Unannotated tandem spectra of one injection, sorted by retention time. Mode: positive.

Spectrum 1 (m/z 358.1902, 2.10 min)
358.191 (I=8) 261.140 (I=6) 245.108 (I=2) 244.132 (I=6) 243.129 (I=53) 228.099 (I=2) 227.098 (I=27) 225.118 (I=4) 200.106 (I=8) 199.103 (I=100) 198.127 (I=4) 197.124 (I=35) 158.041 (I=1) 141.063 (I=2) 132.099 (I=29) 130.045 (I=2) 129.064 (I=2) 102.052 (I=10) 86.094 (I=9) 84.042 (I=5) 71.067 (I=2) 70.063 (I=45)

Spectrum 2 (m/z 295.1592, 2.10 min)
137.075 (I=8) 136.072 (I=100) 132.099 (I=1) 121.059 (I=2) 119.046 (I=19) 118.061 (I=2) 107.046 (I=1) 91.052 (I=12)

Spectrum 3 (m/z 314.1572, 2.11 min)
311.137 (I=3) 284.129 (I=2) 244.133 (I=2) 237.095 (I=4) 227.108 (I=12) 215.112 (I=3) 212.095 (I=3) 209.099 (I=5) 197.099 (I=4) 185.088 (I=3) 169.104 (I=5) 166.083 (I=8) 154.094 (I=3) 152.077 (I=4) 129.100 (I=3) 121.080 (I=9) 120.077 (I=100) 115.084 (I=7) 112.084 (I=8) 103.051 (I=21) 95.058 (I=5) 70.064 (I=2)

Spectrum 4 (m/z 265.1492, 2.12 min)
167.086 (I=1) 166.082 (I=19) 149.055 (I=3) 146.056 (I=1) 131.046 (I=4) 121.081 (I=7) 120.078 (I=100) 107.047 (I=2) 103.051 (I=5) 73.083 (I=2) 72.079 (I=46)

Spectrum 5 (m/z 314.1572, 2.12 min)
311.140 (I=3) 244.133 (I=3) 237.092 (I=3) 227.109 (I=12) 215.107 (I=3) 212.098 (I=4) 209.099 (I=3) 197.099 (I=4) 185.090 (I=3) 172.069 (I=3) 169.105 (I=5) 166.084 (I=5) 154.093 (I=3) 152.079 (I=3) 127.047 (I=3) 121.080 (I=9) 120.078 (I=100) 115.083 (I=5) 112.084 (I=7) 103.051 (I=23) 95.058 (I=7) 70.064 (I=4)

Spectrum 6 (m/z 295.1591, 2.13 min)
138.077 (I=1) 137.076 (I=6) 136.072 (I=100) 121.062 (I=1) 120.049 (I=2) 119.046 (I=16) 118.062 (I=2) 107.047 (I=2) 92.055 (I=1) 91.052 (I=12) 86.093 (I=2)

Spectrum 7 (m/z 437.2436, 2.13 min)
437.245 (I=20) 386.242 (I=60) 369.214 (I=20) 339.183 (I=17) 334.199 (I=29) 333.698 (I=62) 325.690 (I=19) 325.186 (I=60) 275.177 (I=73) 258.151 (I=67) 240.139 (I=19) 230.155 (I=35) 226.113 (I=26) 214.126 (I=17) 213.131 (I=52) 197.100 (I=17) 195.109 (I=36) 157.105 (I=18) 129.100 (I=36) 120.078 (I=100) 115.083 (I=22) 112.084 (I=24)

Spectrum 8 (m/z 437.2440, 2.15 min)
437.243 (I=9) 386.243 (I=28) 369.219 (I=10) 334.199 (I=10) 333.700 (I=24) 325.187 (I=24) 275.176 (I=32) 258.151 (I=29) 240.138 (I=11) 230.152 (I=12) 226.113 (I=13) 214.125 (I=12) 213.130 (I=21) 197.099 (I=12) 195.110 (I=16) 172.068 (I=13) 129.098 (I=16) 120.077 (I=100) 115.084 (I=13) 112.085 (I=13) 104.051 (I=16) 70.063 (I=17)

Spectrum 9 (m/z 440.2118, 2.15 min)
386.243 (I=17) 368.161 (I=7) 334.198 (I=10) 333.699 (I=18) 325.189 (I=12) 275.177 (I=22) 258.150 (I=20) 240.135 (I=8) 230.152 (I=10) 214.126 (I=10) 213.130 (I=17) 197.098 (I=8) 195.110 (I=10) 177.098 (I=8) 172.067 (I=8) 129.098 (I=17) 121.081 (I=16) 120.078 (I=100) 112.084 (I=9) 103.051 (I=7) 84.078 (I=7) 70.063 (I=8)

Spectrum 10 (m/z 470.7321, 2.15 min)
470.729 (I=61) 462.217 (I=8) 397.699 (I=19) 397.199 (I=39) 389.183 (I=5) 388.197 (I=6) 362.173 (I=6) 229.114 (I=19) 212.095 (I=9) 207.107 (I=6) 201.117 (I=16) 187.103 (I=8) 166.083 (I=13) 141.101 (I=5) 129.096 (I=6) 121.081 (I=9) 120.077 (I=100) 115.084 (I=8) 112.083 (I=7) 103.052 (I=6) 102.053 (I=7) 84.079 (I=5)

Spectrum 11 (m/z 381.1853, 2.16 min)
236.121 (I=6) 235.115 (I=37) 225.093 (I=7) 207.120 (I=14) 171.142 (I=14) 166.081 (I=25) 166.057 (I=7) 162.097 (I=10) 159.075 (I=10) 141.063 (I=10) 136.073 (I=19) 129.099 (I=31) 121.082 (I=9) 120.078 (I=100) 115.083 (I=5) 112.083 (I=5) 110.069 (I=16) 103.054 (I=7) 102.052 (I=7) 86.093 (I=6) 84.080 (I=9) 70.064 (I=6)

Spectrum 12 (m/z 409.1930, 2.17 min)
373.164 (I=34) 356.136 (I=19) 294.138 (I=15) 258.139 (I=17) 240.131 (I=20) 230.147 (I=14) 213.119 (I=47) 187.105 (I=13) 167.079 (I=12) 162.073 (I=58) 147.072 (I=49) 144.063 (I=65) 136.071 (I=43) 130.046 (I=79) 129.099 (I=47) 120.077 (I=100) 116.068 (I=15) 102.053 (I=28) 86.094 (I=26) 84.078 (I=56) 84.042 (I=32) 70.063 (I=26)

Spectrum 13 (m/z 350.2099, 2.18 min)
350.209 (I=64) 343.204 (I=19) 342.215 (I=33) 339.219 (I=38) 294.170 (I=37) 279.148 (I=44) 258.150 (I=62) 254.156 (I=22) 251.153 (I=20) 249.146 (I=25) 228.140 (I=21) 211.114 (I=100) 186.120 (I=22) 183.120 (I=24) 169.094 (I=20) 157.105 (I=29) 129.098 (I=20) 115.085 (I=60) 114.053 (I=43) 112.084 (I=43) 86.058 (I=39) 70.063 (I=26)

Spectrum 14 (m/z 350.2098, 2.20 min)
350.206 (I=55) 342.210 (I=41) 341.188 (I=24) 339.218 (I=31) 294.170 (I=44) 279.149 (I=56) 258.152 (I=55) 254.156 (I=37) 251.154 (I=25) 237.132 (I=22) 229.126 (I=35) 211.114 (I=100) 186.120 (I=23) 183.119 (I=37) 157.106 (I=22) 139.094 (I=23) 132.098 (I=23) 115.084 (I=80) 114.052 (I=45) 113.069 (I=22) 112.084 (I=85) 86.059 (I=30)

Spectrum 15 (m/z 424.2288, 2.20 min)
367.203 (I=3) 351.158 (I=3) 300.186 (I=9) 292.124 (I=3) 240.128 (I=8) 239.144 (I=8) 239.109 (I=3) 202.081 (I=3) 197.125 (I=9) 181.094 (I=10) 169.129 (I=18) 147.040 (I=5) 146.088 (I=3) 137.076 (I=9) 136.072 (I=100) 129.099 (I=27) 129.062 (I=5) 120.078 (I=4) 119.046 (I=9) 91.051 (I=7) 84.079 (I=5) 84.042 (I=5)

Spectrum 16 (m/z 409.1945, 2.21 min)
374.161 (I=12) 373.162 (I=13) 316.122 (I=16) 249.103 (I=14) 240.131 (I=43) 239.147 (I=21) 213.119 (I=49) 191.045 (I=16) 187.100 (I=12) 162.073 (I=37) 159.087 (I=36) 147.071 (I=18) 144.064 (I=50) 136.072 (I=58) 131.113 (I=18) 130.047 (I=95) 129.099 (I=100) 120.077 (I=33) 116.069 (I=12) 86.093 (I=24) 84.079 (I=43) 84.043 (I=31)

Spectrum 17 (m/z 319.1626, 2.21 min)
314.142 (I=5) 286.147 (I=6) 258.153 (I=6) 256.170 (I=13) 241.125 (I=21) 240.149 (I=13) 239.145 (I=93) 197.124 (I=8) 185.099 (I=34) 180.099 (I=5) 166.081 (I=14) 157.106 (I=9) 140.079 (I=5) 121.080 (I=13) 120.078 (I=100) 115.083 (I=9) 112.084 (I=19) 103.052 (I=10) 102.053 (I=7) 84.040 (I=6) 72.078 (I=8) 70.063 (I=10)

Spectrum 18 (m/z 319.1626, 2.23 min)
314.137 (I=6) 256.172 (I=12) 241.123 (I=26) 240.148 (I=12) 239.145 (I=78) 197.124 (I=11) 185.098 (I=25) 180.097 (I=6) 166.082 (I=13) 157.105 (I=10) 143.079 (I=6) 125.069 (I=5) 121.082 (I=8) 120.078 (I=100) 115.084 (I=13) 112.084 (I=27) 103.052 (I=17) 102.052 (I=7) 84.080 (I=6) 84.043 (I=9) 72.079 (I=12) 70.063 (I=5)

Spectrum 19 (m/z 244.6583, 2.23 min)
228.112 (I=9) 227.109 (I=100) 225.167 (I=7) 209.099 (I=44) 185.091 (I=21) 168.064 (I=7) 167.077 (I=7) 164.076 (I=5) 157.094 (I=8) 150.052 (I=21) 149.068 (I=6) 143.077 (I=5) 138.063 (I=18) 123.089 (I=6) 120.076 (I=5) 115.083 (I=21) 114.052 (I=6) 112.085 (I=18) 98.058 (I=5) 96.044 (I=5) 86.095 (I=33) 70.064 (I=13)

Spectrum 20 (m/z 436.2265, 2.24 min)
428.167 (I=7) 400.174 (I=9) 370.247 (I=7) 341.139 (I=29) 324.113 (I=7) 256.172 (I=40) 254.158 (I=14) 240.147 (I=14) 239.146 (I=100) 237.132 (I=6) 226.115 (I=17) 198.120 (I=8) 197.123 (I=10) 185.099 (I=16) 173.124 (I=10) 136.072 (I=10) 129.100 (I=14) 115.084 (I=13) 112.081 (I=7) 110.069 (I=11) 86.094 (I=25) 70.063 (I=8)

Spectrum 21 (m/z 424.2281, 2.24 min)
253.126 (I=12) 240.133 (I=7) 239.144 (I=7) 235.112 (I=7) 233.161 (I=7) 226.113 (I=8) 217.114 (I=8) 213.116 (I=6) 169.129 (I=10) 166.059 (I=8) 162.073 (I=15) 156.072 (I=7) 137.076 (I=6) 136.072 (I=100) 129.100 (I=56) 120.077 (I=36) 119.048 (I=7) 110.070 (I=20) 102.050 (I=10) 86.095 (I=25) 84.078 (I=24) 84.042 (I=13)

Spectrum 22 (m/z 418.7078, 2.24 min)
373.210 (I=19) 356.186 (I=16) 259.135 (I=8) 251.097 (I=6) 231.118 (I=9) 227.103 (I=8) 223.104 (I=12) 187.105 (I=6) 178.083 (I=7) 175.114 (I=16) 159.108 (I=9) 158.088 (I=7) 148.057 (I=6) 137.075 (I=11) 136.071 (I=100) 129.099 (I=12) 120.077 (I=10) 119.046 (I=14) 110.070 (I=9) 91.052 (I=8) 86.095 (I=6) 84.042 (I=7)

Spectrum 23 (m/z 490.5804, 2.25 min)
488.308 (I=7) 397.197 (I=11) 303.122 (I=7) 269.108 (I=7) 244.123 (I=7) 242.181 (I=8) 216.092 (I=37) 199.067 (I=7) 182.077 (I=11) 181.057 (I=9) 171.109 (I=8) 161.089 (I=9) 144.061 (I=23) 136.072 (I=13) 130.102 (I=9) 129.099 (I=100) 126.051 (I=7) 110.068 (I=16) 105.063 (I=20) 101.069 (I=7) 84.079 (I=15) 84.042 (I=10)

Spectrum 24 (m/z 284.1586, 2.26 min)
251.146 (I=6) 244.122 (I=5) 235.114 (I=7) 226.113 (I=9) 209.086 (I=8) 198.082 (I=9) 184.106 (I=5) 181.056 (I=7) 176.114 (I=24) 166.056 (I=6) 156.073 (I=7) 154.095 (I=5) 130.062 (I=7) 129.099 (I=50) 116.066 (I=16) 111.071 (I=7) 110.068 (I=100) 86.094 (I=12) 84.078 (I=29) 84.043 (I=12) 83.059 (I=6) 70.063 (I=10)

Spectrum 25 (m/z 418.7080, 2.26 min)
373.210 (I=12) 356.183 (I=16) 259.133 (I=8) 231.117 (I=27) 223.101 (I=19) 175.115 (I=10) 159.109 (I=13) 158.089 (I=9) 148.053 (I=12) 137.074 (I=11) 136.072 (I=100) 130.047 (I=17) 129.099 (I=27) 120.077 (I=20) 119.046 (I=9) 112.084 (I=11) 110.069 (I=28) 102.051 (I=13) 86.094 (I=11) 84.078 (I=11) 84.042 (I=16) 70.063 (I=8)

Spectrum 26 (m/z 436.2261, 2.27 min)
252.104 (I=14) 240.129 (I=24) 239.147 (I=26) 235.078 (I=10) 226.114 (I=17) 215.136 (I=13) 209.087 (I=28) 199.107 (I=11) 199.067 (I=23) 198.079 (I=10) 184.105 (I=16) 145.094 (I=18) 143.115 (I=12) 136.073 (I=15) 129.098 (I=100) 120.075 (I=46) 115.083 (I=11) 110.067 (I=43) 102.053 (I=11) 86.094 (I=43) 84.078 (I=30) 72.079 (I=10)

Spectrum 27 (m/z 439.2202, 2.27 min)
267.122 (I=14) 267.106 (I=13) 215.133 (I=17) 213.082 (I=14) 212.097 (I=24) 209.088 (I=16) 199.067 (I=12) 186.085 (I=19) 185.125 (I=17) 169.093 (I=54) 166.082 (I=21) 145.093 (I=16) 144.098 (I=20) 141.098 (I=31) 136.072 (I=39) 129.099 (I=100) 120.077 (I=43) 110.069 (I=43) 86.094 (I=26) 84.078 (I=52) 84.043 (I=21) 70.063 (I=15)

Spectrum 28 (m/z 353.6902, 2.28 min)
332.114 (I=10) 328.125 (I=9) 311.095 (I=10) 300.159 (I=17) 283.133 (I=15) 282.150 (I=8) 276.127 (I=11) 243.103 (I=9) 231.107 (I=9) 226.114 (I=17) 208.104 (I=12) 191.078 (I=11) 186.120 (I=28) 176.067 (I=13) 166.082 (I=20) 143.112 (I=10) 136.072 (I=34) 132.073 (I=18) 129.099 (I=100) 120.078 (I=54) 86.094 (I=56) 84.079 (I=33)

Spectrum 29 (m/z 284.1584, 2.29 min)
253.126 (I=6) 235.111 (I=10) 226.114 (I=10) 209.089 (I=12) 198.081 (I=11) 185.101 (I=6) 176.114 (I=24) 166.058 (I=8) 156.072 (I=11) 136.072 (I=14) 132.075 (I=7) 130.102 (I=7) 129.099 (I=58) 120.077 (I=11) 116.068 (I=16) 110.069 (I=100) 95.059 (I=8) 86.094 (I=16) 84.078 (I=38) 84.041 (I=15) 83.057 (I=7) 70.064 (I=16)

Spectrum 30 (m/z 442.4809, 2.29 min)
327.158 (I=8) 262.171 (I=14) 223.102 (I=15) 213.081 (I=7) 212.098 (I=19) 186.083 (I=12) 169.093 (I=25) 169.057 (I=8) 161.126 (I=9) 145.057 (I=10) 144.098 (I=24) 141.099 (I=18) 141.062 (I=9) 136.072 (I=33) 130.101 (I=9) 129.099 (I=100) 129.063 (I=8) 120.075 (I=9) 110.068 (I=21) 86.094 (I=10) 84.078 (I=38) 84.042 (I=14)

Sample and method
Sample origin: Mus musculus
Mass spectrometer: impact
Method: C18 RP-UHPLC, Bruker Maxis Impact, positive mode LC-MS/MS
